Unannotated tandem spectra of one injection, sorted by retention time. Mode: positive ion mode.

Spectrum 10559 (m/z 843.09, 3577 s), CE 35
297.93 (100), 685.04 (78)

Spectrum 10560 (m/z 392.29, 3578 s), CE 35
145.13 (31), 149.07 (100), 150.08 (60), 151.12 (41), 153.16 (27), 166.71 (39), 170.85 (35), 182.99 (68), 195.21 (74), 209.22 (27), 227.20 (30), 243.15 (53), 260.02 (90), 260.82 (30), 278.93 (52), 279.91 (55), 340.59 (60), 341.43 (59), 350.32 (42), 356.95 (71), 374.07 (30), 376.27 (46)

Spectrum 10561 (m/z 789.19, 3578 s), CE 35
604.74 (18), 687.31 (45), 707.98 (12), 769.20 (29), 774.13 (100)

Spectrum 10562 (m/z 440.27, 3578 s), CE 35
133.49 (13), 156.41 (21), 179.25 (30), 238.38 (34), 263.38 (12), 265.19 (26), 305.30 (54), 312.94 (31), 351.37 (33), 369.29 (30), 381.32 (100), 395.61 (19), 431.18 (38)

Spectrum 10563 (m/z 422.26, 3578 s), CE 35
157.03 (22), 168.55 (34), 181.36 (9), 205.26 (41), 207.08 (15), 215.26 (22), 217.31 (8), 223.13 (15), 283.11 (15), 297.01 (25), 319.19 (58), 333.09 (24), 343.17 (12), 355.57 (14), 369.44 (100), 377.33 (27), 378.30 (12), 380.65 (7), 386.76 (11), 391.13 (24), 404.30 (86), 405.50 (53)

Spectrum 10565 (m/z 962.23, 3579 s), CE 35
393.18 (100)

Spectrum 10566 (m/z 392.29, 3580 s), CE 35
150.25 (23), 150.96 (11), 165.65 (13), 166.79 (22), 167.87 (27), 169.17 (16), 173.37 (18), 179.31 (16), 192.87 (27), 195.12 (22), 201.40 (16), 225.20 (16), 262.92 (11), 279.77 (21), 289.42 (27), 311.28 (50), 325.11 (10), 329.34 (13), 341.15 (28), 351.15 (27), 374.43 (100), 375.38 (45)

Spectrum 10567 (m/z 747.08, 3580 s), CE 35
267.02 (18), 282.23 (48), 300.16 (37), 315.19 (41), 409.49 (28), 619.27 (27), 623.36 (22), 652.10 (94), 692.68 (31), 701.02 (64), 723.43 (100), 728.22 (20), 729.27 (24), 733.88 (21), 744.06 (35)

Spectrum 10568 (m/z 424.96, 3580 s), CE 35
158.90 (8), 165.05 (16), 239.33 (35), 267.11 (8), 285.52 (20), 311.26 (14), 330.33 (19), 379.34 (8), 388.86 (16), 406.14 (31), 407.26 (100)

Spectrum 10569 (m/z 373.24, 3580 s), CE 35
150.90 (8), 168.77 (7), 200.60 (16), 228.34 (11), 241.20 (13), 243.31 (20), 256.70 (9), 269.91 (10), 273.06 (6), 278.04 (10), 281.22 (12), 285.13 (6), 293.85 (5), 327.55 (29), 345.06 (22), 355.06 (100), 355.70 (9)

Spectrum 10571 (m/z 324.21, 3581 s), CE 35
268.17 (100)

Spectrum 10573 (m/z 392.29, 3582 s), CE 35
147.05 (22), 148.91 (100), 165.05 (20), 167.13 (10), 168.88 (19), 174.83 (17), 221.35 (12), 247.37 (16), 254.97 (12), 260.97 (34), 261.78 (55), 279.07 (25), 279.99 (59), 304.09 (69), 320.26 (16), 342.77 (16), 351.05 (25), 356.93 (28), 360.77 (10), 364.42 (59), 374.47 (69), 375.16 (11)

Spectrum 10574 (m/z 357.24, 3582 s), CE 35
283.17 (4), 289.17 (7), 321.22 (5), 334.00 (5), 339.28 (100), 342.53 (4), 348.33 (5)

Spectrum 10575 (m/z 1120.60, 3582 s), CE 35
890.41 (11), 1034.12 (100), 1059.89 (48)

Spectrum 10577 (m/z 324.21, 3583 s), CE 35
268.21 (100)

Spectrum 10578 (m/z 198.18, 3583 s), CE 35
68.82 (11), 70.93 (12), 81.02 (11), 82.90 (61), 92.87 (41), 94.62 (12), 95.22 (12), 96.02 (19), 97.03 (100), 99.75 (12), 106.92 (64), 111.07 (44), 114.13 (34), 121.04 (15), 124.06 (10), 125.02 (58), 128.16 (41), 139.87 (11), 156.93 (28), 163.05 (20), 179.99 (15), 198.24 (10)

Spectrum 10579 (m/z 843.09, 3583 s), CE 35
226.52 (100), 556.45 (69)

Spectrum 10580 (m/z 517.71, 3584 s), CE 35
472.12 (45), 500.02 (100)

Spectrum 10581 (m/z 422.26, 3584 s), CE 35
192.94 (49), 207.12 (48), 261.18 (26), 271.34 (18), 278.95 (10), 351.59 (100), 381.22 (17), 387.16 (96), 389.84 (10)

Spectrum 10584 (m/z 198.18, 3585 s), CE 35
68.89 (28), 79.09 (12), 80.80 (39), 82.98 (78), 93.04 (39), 94.99 (39), 97.08 (28), 99.89 (30), 107.14 (56), 110.98 (43), 114.09 (31), 120.94 (38), 123.20 (43), 124.86 (26), 135.03 (43), 156.67 (44), 161.03 (12), 163.38 (23), 170.12 (11), 180.13 (100), 180.99 (30), 188.94 (20)

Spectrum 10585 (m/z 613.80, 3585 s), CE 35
424.28 (32), 426.68 (19), 449.30 (31), 523.55 (20), 577.98 (38), 594.86 (81), 596.60 (100)

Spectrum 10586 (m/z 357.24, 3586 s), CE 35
268.85 (5), 283.21 (6), 310.85 (5), 316.12 (5), 321.37 (16), 339.23 (100)

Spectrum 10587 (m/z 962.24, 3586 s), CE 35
273.81 (49), 663.47 (100), 750.58 (89)

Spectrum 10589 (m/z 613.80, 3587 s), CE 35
161.95 (29), 314.07 (35), 374.80 (75), 413.75 (100), 485.82 (20), 517.12 (53), 543.16 (67), 557.00 (45), 577.50 (65), 579.68 (61), 595.98 (23)

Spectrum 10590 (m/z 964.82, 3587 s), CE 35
347.59 (17), 946.99 (100)

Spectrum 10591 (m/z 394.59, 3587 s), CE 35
101.09 (11), 113.08 (17), 139.09 (28), 140.93 (12), 168.89 (18), 176.95 (27), 185.13 (27), 192.49 (13), 267.17 (61), 271.27 (25), 307.36 (26), 309.07 (17), 323.34 (24), 335.48 (28), 336.48 (57), 338.76 (17), 353.19 (14), 358.81 (37), 369.03 (10), 376.35 (63), 377.25 (61), 385.82 (100)

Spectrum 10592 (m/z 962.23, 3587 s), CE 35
716.53 (36), 814.19 (100), 943.82 (66)

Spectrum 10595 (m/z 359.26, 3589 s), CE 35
226.65 (5), 231.31 (5), 247.30 (5), 261.01 (13), 323.24 (16), 332.14 (7), 341.27 (100)

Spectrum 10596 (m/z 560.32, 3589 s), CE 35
522.99 (100)

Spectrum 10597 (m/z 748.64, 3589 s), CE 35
300.77 (100)

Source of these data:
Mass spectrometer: LTQ-FT (Thermo Fisher Scientific)
Run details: a blank or control run
Title: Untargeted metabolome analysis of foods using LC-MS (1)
